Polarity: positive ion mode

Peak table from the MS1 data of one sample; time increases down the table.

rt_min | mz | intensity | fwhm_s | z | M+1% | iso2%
16.16 | 467.277 | 2.6e1 | 5 | - | - | -
16.17 | 190.958 | 3.9e1 | 12 | - | - | -
16.17 | 243.881 | 3.2e1 | 18 | - | - | -
16.17 | 182.961 | 2.5e1 | 10 | - | - | -
16.18 | 615.406 | 6.3e1 | 7 | - | - | -
16.18 | 273.167 | 3.2e1 | 9 | - | - | -
16.18 | 341.209 | 2.4e1 | 8 | - | - | -
16.19 | 391.275 | 5.4e1 | 5 | - | - | -
16.19 | 283.204 | 4.3e1 | 5 | - | - | -
16.19 | 616.401 | 3.9e1 | 5 | - | - | -
16.19 | 640.428 | 3.7e1 | 6 | - | - | -
16.19 | 674.427 | 3.2e1 | 3 | - | - | -
16.19 | 599.406 | 1.1e2 | 5 | - | - | -
16.19 | 108.906 | 9.5e1 | 71 | - | - | -
16.19 | 570.502 | 8.3e1 | 9 | - | - | -
16.19 | 565.401 | 7.1e1 | 2 | - | - | -
16.19 | 383.252 | 6.9e1 | 9 | - | - | -
16.19 | 349.248 | 6.4e1 | 4 | - | - | -
16.19 | 367.254 | 6.3e1 | 3 | - | - | -
16.19 | 568.427 | 6.1e1 | 3 | - | - | -
16.19 | 618.420 | 5.7e1 | 2 | - | - | -
16.19 | 419.292 | 4.6e1 | 5 | - | - | -
16.19 | 549.404 | 3.6e1 | 4 | - | - | -
16.19 | 557.398 | 3.1e1 | 8 | - | - | -
16.19 | 690.453 | 3.0e1 | 4 | - | - | -
16.19 | 547.394 | 2.9e1 | 3 | - | - | -
16.19 | 645.405 | 2.9e1 | 4 | - | - | -
16.19 | 301.211 | 2.5e1 | 4 | - | - | -
16.19 | 535.383 | 2.5e1 | 5 | 2 | 80 | -
16.19 | 537.867 | 2.4e1 | 6 | - | - | -
16.19 | 235.160 | 2.4e1 | 4 | - | - | -
16.20 | 144.982 | 6.3e1 | 66 | - | - | -
16.20 | 581.394 | 5.8e1 | 4 | - | - | -
16.20 | 337.268 | 4.8e1 | 9 | - | - | -
16.20 | 392.269 | 4.1e1 | 3 | - | - | -
16.20 | 382.246 | 3.4e1 | 5 | - | - | -
16.20 | 409.261 | 3.3e1 | 3 | - | - | -
16.20 | 445.313 | 3.3e1 | 6 | - | - | -
16.21 | 566.407 | 4.5e1 | 3 | - | - | -
16.21 | 613.386 | 2.7e1 | 5 | - | - | -
